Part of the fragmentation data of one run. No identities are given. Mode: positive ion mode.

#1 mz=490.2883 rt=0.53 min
57.070 3
60.081 19
81.070 3
94.065 3
95.086 3
97.101 3
107.967 13
119.060 3
135.080 9
192.944 2
195.091 3
212.118 100
213.121 15
219.174 30
220.177 11
270.123 12
271.127 4
488.362 14

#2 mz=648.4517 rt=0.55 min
212.118 19
213.121 2
219.174 100
220.177 15
224.118 1
428.269 2
430.284 6
431.287 2
648.450 1

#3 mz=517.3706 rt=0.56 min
60.081 4
80.948 18
82.945 15
90.977 4
107.967 90
147.003 8
164.920 9
175.954 5
192.944 10
212.118 7
219.175 7
220.178 3
222.878 5
249.898 6
259.941 3
265.876 6
365.103 8
517.370 100

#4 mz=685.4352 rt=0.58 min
80.948 19
82.945 11
90.977 51
107.967 57
135.003 7
158.964 32
175.955 10
184.889 16
216.923 13
218.919 9
219.174 8
226.951 24
242.846 8
243.941 21
329.242 100
330.246 15
397.228 7
685.433 54

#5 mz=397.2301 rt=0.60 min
64.978 1
82.945 2
90.977 43
107.967 34
135.003 4
142.938 2
158.964 6
164.920 4
175.954 3
184.888 7
209.077 3
213.073 3
259.942 4
295.115 3
299.108 1
329.242 100
330.245 23
357.147 4

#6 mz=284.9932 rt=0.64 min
62.982 14
64.978 3
80.948 15
82.945 4
90.977 41
103.013 4
104.992 2
107.967 100
120.003 4
135.003 2
147.003 5
147.997 2
149.018 86
150.013 18
158.964 4
164.920 12
175.954 3
184.888 9

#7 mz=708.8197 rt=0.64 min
80.948 9
90.977 15
96.922 3
107.967 6
149.018 5
158.964 20
164.920 14
175.954 2
200.952 4
216.922 37
226.951 40
232.908 75
243.941 11
284.992 3
300.895 100
301.211 2
301.898 4
368.882 19

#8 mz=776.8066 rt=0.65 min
80.948 8
90.977 18
107.967 5
146.981 3
158.964 20
164.919 9
200.952 6
216.922 39
226.951 47
232.908 47
233.912 3
240.967 3
243.941 15
300.895 100
301.898 5
302.892 3
368.882 28
436.870 4

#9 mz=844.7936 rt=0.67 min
80.948 6
90.977 28
107.967 4
149.018 6
158.964 26
164.921 8
200.952 11
216.923 47
226.951 61
232.909 33
240.967 5
243.941 18
284.993 5
300.895 100
352.895 5
368.882 48
369.889 5
436.868 8

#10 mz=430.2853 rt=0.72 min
90.977 29
158.964 39
164.921 1
212.118 86
213.121 13
219.174 100
220.177 16
226.951 21
428.270 1
430.284 15

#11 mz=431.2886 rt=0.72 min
90.977 30
94.065 1
158.964 42
212.118 82
213.121 15
219.174 100
220.177 20
221.180 2
226.951 23
306.851 2
365.105 1
431.287 6

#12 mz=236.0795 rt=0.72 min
62.982 10
72.899 4
80.949 4
82.945 13
98.919 52
100.917 6
107.967 19
149.011 97
162.043 20
164.920 15
166.915 100
176.058 27
177.066 18
215.011 5
234.185 18
236.079 34

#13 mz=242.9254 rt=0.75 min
64.978 7
90.977 48
104.992 10
106.951 13
107.967 100
158.964 3
175.954 1

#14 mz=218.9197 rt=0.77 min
62.982 2
64.978 5
80.948 100
82.945 97
90.977 60
107.967 11
117.042 35
133.037 58
135.002 3
146.069 20
149.018 6
160.084 24
161.092 9
176.079 3
176.115 14
180.894 2
203.143 8
217.104 5

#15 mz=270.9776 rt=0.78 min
62.982 2
64.978 2
90.977 7
118.971 1
120.987 2
132.987 4
133.982 8
134.019 4
135.003 100
136.006 3
147.002 1
164.920 5
184.889 1
186.221 1
204.912 10

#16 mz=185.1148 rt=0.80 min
53.001 2
58.066 3
62.982 10
64.978 3
103.013 3
115.954 6
118.967 5
121.966 3
141.983 6
142.938 56
143.980 4
183.094 4
185.114 100

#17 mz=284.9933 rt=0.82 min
62.982 14
64.978 8
80.948 11
82.945 2
90.977 20
103.013 6
104.992 2
107.967 48
118.971 2
120.003 2
135.003 5
147.003 7
149.018 100
150.012 10
150.022 3
150.977 2
164.920 17
184.889 2

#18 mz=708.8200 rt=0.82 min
64.978 3
80.948 4
90.977 10
96.922 6
107.967 3
128.953 5
149.018 4
158.964 15
164.920 10
200.951 9
216.923 25
226.951 25
232.908 70
242.925 4
243.940 6
300.895 100
301.896 3
368.882 14

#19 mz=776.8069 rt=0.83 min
64.978 4
80.948 6
90.977 18
106.951 4
107.967 4
149.018 6
158.963 16
200.951 13
214.967 4
216.923 25
226.951 33
232.909 40
242.925 6
243.941 8
300.859 4
300.895 100
368.882 25
436.875 4

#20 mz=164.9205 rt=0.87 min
82.014 69
83.015 10
83.930 1
84.012 13
100.025 78
101.025 12
102.022 14
118.035 11
119.036 1
120.032 2
123.040 7
124.956 1
125.038 2
132.081 2
141.051 1
142.967 19
163.122 3
164.920 100

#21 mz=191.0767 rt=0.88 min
62.982 9
64.978 11
80.948 6
82.014 4
82.945 3
86.993 4
100.025 9
105.004 3
107.967 10
110.009 34
128.019 100
129.020 6
129.102 5
132.987 2
146.030 9
149.018 14
151.035 6
191.076 23

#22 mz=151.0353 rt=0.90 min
62.982 5
68.983 12
82.014 24
86.993 16
88.005 42
89.002 7
97.010 17
100.011 12
100.025 38
105.003 11
110.009 33
111.010 5
111.020 7
115.964 7
118.035 7
128.019 100
129.020 17
146.030 11

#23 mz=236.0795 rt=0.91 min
64.978 8
80.948 16
82.945 7
90.977 5
98.919 34
107.967 7
133.016 6
148.967 6
149.011 100
150.014 7
162.043 19
166.915 24
172.045 5
176.058 30
177.066 14
190.988 19
192.090 5
236.079 39

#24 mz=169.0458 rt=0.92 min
82.014 8
84.012 11
84.960 32
100.025 20
102.022 21
110.009 22
113.964 16
114.956 12
116.972 8
118.035 25
128.019 100
129.020 15
136.045 9
139.988 18
145.009 13
146.030 73
147.033 8
164.040 8

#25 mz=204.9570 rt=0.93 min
62.982 2
80.948 3
90.977 22
101.009 3
101.017 2
113.964 3
115.964 16
119.019 5
124.024 12
133.974 2
142.035 40
143.019 2
149.023 4
160.045 4
164.920 100
165.050 2
188.070 3
203.052 3

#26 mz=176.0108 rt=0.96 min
70.066 3
73.029 2
82.014 4
100.025 6
113.008 14
114.040 6
116.071 3
116.962 2
131.019 32
132.021 100
132.049 2
133.024 7
134.019 3
136.024 15
149.030 2
154.035 42
160.075 5
176.010 27

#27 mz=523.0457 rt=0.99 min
62.982 10
85.029 5
97.029 3
104.992 39
116.992 47
119.008 4
132.987 5
159.003 3
160.036 7
180.894 5
221.003 37
303.048 3
344.997 19
346.002 6
347.013 100
348.016 16
361.029 6
377.019 4

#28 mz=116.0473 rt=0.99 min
62.024 21
63.023 4
70.066 3
71.030 100
72.028 22
78.037 3
80.035 3
82.014 6
83.038 4
84.012 1
100.024 4

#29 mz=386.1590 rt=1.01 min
70.066 100
71.069 4
85.029 2
97.029 2
104.993 3
123.044 4
137.060 2
147.044 2
165.054 5
177.014 2
177.054 37
178.058 4
206.100 2
234.112 4
267.046 2
329.101 12
330.105 3
386.157 8

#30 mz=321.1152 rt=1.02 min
98.976 2
143.019 4
158.996 4
170.996 4
191.085 3
219.080 29
249.090 90
250.094 22
251.106 33
265.122 15
277.129 4
280.133 26
281.136 6
282.148 23
302.125 3
319.100 7
319.303 3
321.115 100

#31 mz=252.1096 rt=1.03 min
131.000 2
190.077 2
191.085 100
192.089 25
205.101 5
208.088 4
218.073 2
219.080 69
220.085 31
221.091 5
222.102 3
233.096 2
235.075 8
236.082 27
237.087 8
238.098 4
250.095 32
252.110 20

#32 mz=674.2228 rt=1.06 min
70.066 100
71.069 4
123.044 3
135.044 2
139.039 4
163.039 23
164.042 3
165.054 18
176.010 2
177.055 2
205.049 3
285.075 11
297.075 3
301.069 4
313.070 9
325.069 3
327.086 3
447.106 3

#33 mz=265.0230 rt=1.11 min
86.060 1
87.044 1
98.060 1
104.107 3
116.071 1
182.081 1
191.085 2
219.080 11
230.102 3
233.096 1
234.103 7
235.075 3
235.108 2
236.082 2
248.112 9
249.090 100
250.097 13
251.102 2

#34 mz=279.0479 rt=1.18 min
191.085 19
207.080 4
219.080 100
220.085 7
233.095 1
234.103 1
236.083 4
237.090 1
249.090 81
250.094 22
251.106 94
252.109 3
265.122 9

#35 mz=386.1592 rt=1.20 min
70.066 100
71.069 5
85.029 1
123.044 4
147.044 2
165.054 5
177.054 39
178.058 4
188.091 1
206.102 1
234.112 4
329.101 14
330.105 3
386.157 7

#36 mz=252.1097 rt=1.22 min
190.077 3
191.085 100
192.089 23
193.091 2
205.102 5
208.088 4
218.072 2
219.080 70
220.084 29
221.090 5
222.103 2
233.095 2
235.075 9
236.082 26
237.087 7
238.099 3
250.095 26
252.110 21

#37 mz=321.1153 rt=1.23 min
158.996 2
191.085 4
207.080 2
219.080 30
249.090 100
250.094 24
251.106 34
257.266 5
265.122 16
277.129 5
278.132 2
280.133 29
281.136 7
282.148 23
302.123 3
319.099 4
319.303 10
321.115 55

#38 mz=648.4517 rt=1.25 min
203.143 1
212.118 18
213.121 2
219.174 100
220.177 15
224.118 2
428.268 1
430.284 7
431.287 2

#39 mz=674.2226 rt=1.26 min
70.066 100
71.069 5
96.922 4
112.896 3
123.044 3
135.044 2
139.039 4
163.039 23
165.054 17
176.010 4
177.054 3
205.049 3
285.075 11
301.070 4
313.070 9
325.069 4
327.086 3
447.106 3

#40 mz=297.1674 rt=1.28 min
219.079 2
233.095 2
234.103 15
235.075 2
235.108 4
236.083 4
237.089 2
249.090 3
250.098 38
251.102 10
252.105 1
265.122 100
266.125 25
267.127 3
297.167 2

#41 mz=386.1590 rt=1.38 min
70.066 100
71.069 4
105.070 2
123.044 4
147.044 1
165.054 4
177.054 39
178.058 5
234.112 5
265.122 2
312.158 1
329.101 13
330.104 3
386.159 7

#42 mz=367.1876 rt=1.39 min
67.055 3
81.070 3
95.086 2
164.070 15
185.041 13
188.070 6
203.052 34
204.055 5
207.014 2
212.117 5
229.097 6
281.149 7
305.082 2
307.261 3
347.093 7
348.097 4
350.136 2
365.105 100

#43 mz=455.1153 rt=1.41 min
112.896 78
114.893 28
121.065 5
138.055 11
149.895 2
166.176 2
219.152 2
219.174 100
219.196 2
220.177 18
236.164 7
258.133 3
275.161 8
276.195 5
278.208 2
294.206 4
333.077 5
453.165 9

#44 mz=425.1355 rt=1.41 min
70.066 14
96.922 5
112.896 9
138.054 12
164.070 8
176.861 5
182.791 5
203.052 14
269.053 6
365.105 9
383.353 5
396.252 7
397.959 5
411.178 6
423.238 10
425.137 100

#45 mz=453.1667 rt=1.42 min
84.081 2
112.896 54
114.893 4
121.065 4
138.055 9
164.071 3
185.043 4
213.119 2
219.152 3
219.174 100
247.764 2
250.994 2
270.076 2
291.126 2
333.077 2
453.162 19

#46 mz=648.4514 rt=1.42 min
212.118 18
213.121 2
219.174 100
220.177 15
224.118 1
428.268 1
430.284 6
431.287 2

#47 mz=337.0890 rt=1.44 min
57.070 1
69.070 1
83.086 1
97.101 2
160.076 2
233.095 1
234.103 8
235.074 1
235.108 2
236.082 3
237.089 1
249.090 4
250.098 25
251.102 6
265.121 100
266.125 21
296.164 21
297.167 5

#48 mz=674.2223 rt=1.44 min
70.066 100
71.069 4
96.922 2
123.044 3
135.044 2
139.039 4
163.039 24
165.054 17
176.010 3
177.054 3
205.049 3
285.075 11
297.075 3
301.070 4
313.070 10
325.070 4
327.085 3
447.106 3

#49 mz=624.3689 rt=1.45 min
112.896 3
116.047 4
160.037 8
203.143 3
205.047 3
212.118 42
213.121 6
219.174 100
220.177 16
265.122 11
266.125 3
288.150 5
312.159 4
313.144 25
314.144 7
317.065 6
406.202 13
407.204 3

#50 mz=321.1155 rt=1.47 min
60.045 2
62.061 2
191.085 3
207.080 2
219.080 28
220.084 2
249.090 100
250.094 22
251.106 30
257.266 7
265.122 13
277.129 3
280.132 29
281.136 7
282.148 20
302.123 2
319.303 12
321.115 13

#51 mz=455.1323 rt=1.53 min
96.922 2
102.044 2
112.896 100
114.893 32
121.065 4
138.055 9
219.174 54
220.177 10
229.030 2
258.133 4
275.161 7
276.142 3
276.196 6
291.125 2
294.204 3
323.108 3
333.078 3
453.164 8

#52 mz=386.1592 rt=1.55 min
70.066 100
71.069 5
105.070 2
123.044 4
147.044 1
165.054 4
177.054 38
178.058 4
234.112 4
265.122 3
312.159 1
329.101 12
330.105 3
386.158 8

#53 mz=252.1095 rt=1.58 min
190.077 2
191.085 100
192.089 23
193.093 2
205.101 5
208.088 6
218.072 2
219.080 72
220.085 30
221.089 6
222.102 3
233.095 2
235.075 10
236.082 28
237.088 7
238.099 4
250.095 26
252.110 24

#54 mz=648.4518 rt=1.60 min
203.143 1
212.118 18
213.121 2
219.174 100
220.177 16
224.118 1
428.268 2
430.284 7
431.288 2
648.450 1

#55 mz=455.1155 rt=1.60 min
85.029 2
112.896 100
114.893 45
121.065 5
138.055 6
219.174 15
220.177 3
230.139 2
236.164 6
258.134 3
275.161 5
276.144 3
276.195 7
294.205 4
323.108 2
333.079 3
453.158 2
453.212 3

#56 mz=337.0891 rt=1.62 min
112.896 3
114.893 1
160.075 3
176.066 2
219.079 1
234.103 8
235.075 1
235.108 2
236.083 3
237.089 1
249.090 3
250.098 25
251.102 5
265.121 100
266.125 21
296.164 21
297.167 5
335.093 1

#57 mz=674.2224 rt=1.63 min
70.066 100
71.069 4
96.922 5
112.896 3
135.044 3
139.039 4
163.039 24
165.054 18
176.010 4
177.055 3
205.049 3
285.075 11
297.074 3
301.069 3
313.070 10
325.070 3
327.085 3
447.108 3

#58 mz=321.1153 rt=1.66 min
112.896 4
114.893 3
141.065 2
191.085 3
207.080 2
219.080 33
249.090 100
250.094 23
251.106 34
257.266 3
265.122 13
277.129 4
280.132 30
281.136 7
282.148 24
302.123 2
319.303 5
321.115 34

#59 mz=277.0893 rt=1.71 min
70.066 2
86.097 4
88.076 4
89.079 2
97.029 2
98.975 3
106.086 4
127.039 2
132.102 2
158.996 3
170.996 3
189.043 3
212.127 3
230.138 7
257.266 5
258.133 4
275.277 100
277.089 36

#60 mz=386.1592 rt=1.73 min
70.066 100
71.069 4
85.029 1
112.896 1
123.044 4
147.044 2
165.054 4
177.054 38
178.057 5
206.102 2
234.112 4
265.122 3
312.158 2
329.101 13
330.104 3
386.158 7

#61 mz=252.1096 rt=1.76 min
98.976 4
158.996 3
189.019 8
191.039 3
191.085 100
192.088 26
205.100 4
208.088 5
219.080 72
220.084 31
221.090 5
222.103 3
235.075 11
236.082 25
237.088 8
238.099 5
250.095 33
252.110 21

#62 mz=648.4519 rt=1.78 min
112.896 2
123.044 1
203.143 1
212.118 18
213.121 2
219.174 100
220.177 16
224.118 2
303.050 1
326.102 1
377.017 2
428.268 1
430.284 5
431.287 2
648.450 1

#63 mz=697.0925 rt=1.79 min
158.996 4
160.037 4
170.996 4
275.006 3
303.049 5
340.995 6
359.007 24
360.009 5
377.017 100
378.021 20
391.035 3
395.028 14
396.031 3
400.034 4
401.017 25
402.020 4
419.028 25
420.032 5

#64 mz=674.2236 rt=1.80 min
70.066 100
71.069 4
123.044 4
135.044 2
139.039 5
163.039 24
164.042 3
165.054 17
177.054 3
205.049 2
285.075 11
297.076 2
301.070 2
303.051 4
313.070 8
325.070 4
327.084 2
447.106 3

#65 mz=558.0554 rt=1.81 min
73.029 3
85.029 5
97.029 3
139.039 2
303.049 6
340.995 6
359.006 21
360.010 4
375.003 2
377.017 100
378.021 18
379.021 3
391.032 4
395.028 17
396.032 3
400.034 4
401.015 5
419.027 6

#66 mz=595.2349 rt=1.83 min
85.029 4
97.029 2
123.044 3
127.039 3
139.039 4
219.080 6
237.090 2
249.090 81
250.094 12
251.106 8
280.133 100
281.136 14
282.148 14
287.054 3
298.143 2
303.050 10
377.017 6
391.031 2

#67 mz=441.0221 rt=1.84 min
85.029 5
150.055 5
203.052 6
270.075 7
277.089 7
303.049 7
346.968 4
366.977 4
376.978 10
377.018 7
390.959 100
391.961 25
392.955 24
394.989 11
395.991 6
399.995 6
439.147 28
439.228 12

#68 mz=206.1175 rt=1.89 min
84.960 94
102.970 7
115.964 100
124.024 10
125.986 34
133.974 14
142.035 20
143.001 8
143.019 5
143.997 14
146.060 7
161.029 7
165.991 7
179.085 12
184.001 8
184.045 6
188.070 9
206.117 46

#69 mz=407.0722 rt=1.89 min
73.029 5
212.118 6
303.050 9
331.030 6
332.032 5
343.029 5
349.040 4
350.041 3
354.046 5
355.049 4
361.040 100
362.042 32
363.039 12
367.178 8
379.050 27
380.053 10
384.056 25
385.058 9

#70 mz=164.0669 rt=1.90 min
82.014 100
83.015 13
84.012 3
100.025 71
101.009 3
101.025 10
102.022 2
118.035 6
119.018 2
123.040 9
124.024 3
124.041 1
141.051 2
142.035 3

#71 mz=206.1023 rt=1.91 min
56.965 5
84.960 69
102.970 5
115.964 100
124.024 10
125.986 23
133.974 15
142.035 18
143.001 7
143.019 5
143.997 9
146.060 5
161.029 6
165.991 6
179.085 11
184.001 8
184.045 6
188.070 7

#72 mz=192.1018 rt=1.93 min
56.965 14
70.981 15
82.014 7
86.993 4
97.992 8
100.025 11
110.009 36
110.975 15
111.010 5
112.007 5
128.019 100
128.986 11
129.020 16
130.017 11
146.029 8
151.035 6
170.029 5
192.102 20

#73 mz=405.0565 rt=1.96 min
80.948 8
212.118 12
331.029 55
332.032 17
349.040 44
350.042 13
354.045 43
355.047 17
359.023 25
359.061 9
360.026 9
361.040 100
372.056 8
377.033 19
379.050 28
382.039 16
383.043 6
384.056 30

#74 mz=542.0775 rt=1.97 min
303.050 8
361.040 93
362.042 31
363.039 14
377.019 8
379.051 14
385.039 67
386.042 24
387.040 7
397.038 14
403.051 100
404.053 35
405.049 12
413.033 8
415.049 14
439.049 23
440.054 8
457.061 9

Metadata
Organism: Nelumbo nucifera
Acquired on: Q Exactive
Study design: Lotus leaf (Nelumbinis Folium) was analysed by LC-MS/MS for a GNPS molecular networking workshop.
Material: leaf
Method: Q Exactive
Project: Workshop molecular network
Keywords: Lotus leaf (Nelumbinis Folium), GNPS
MassIVE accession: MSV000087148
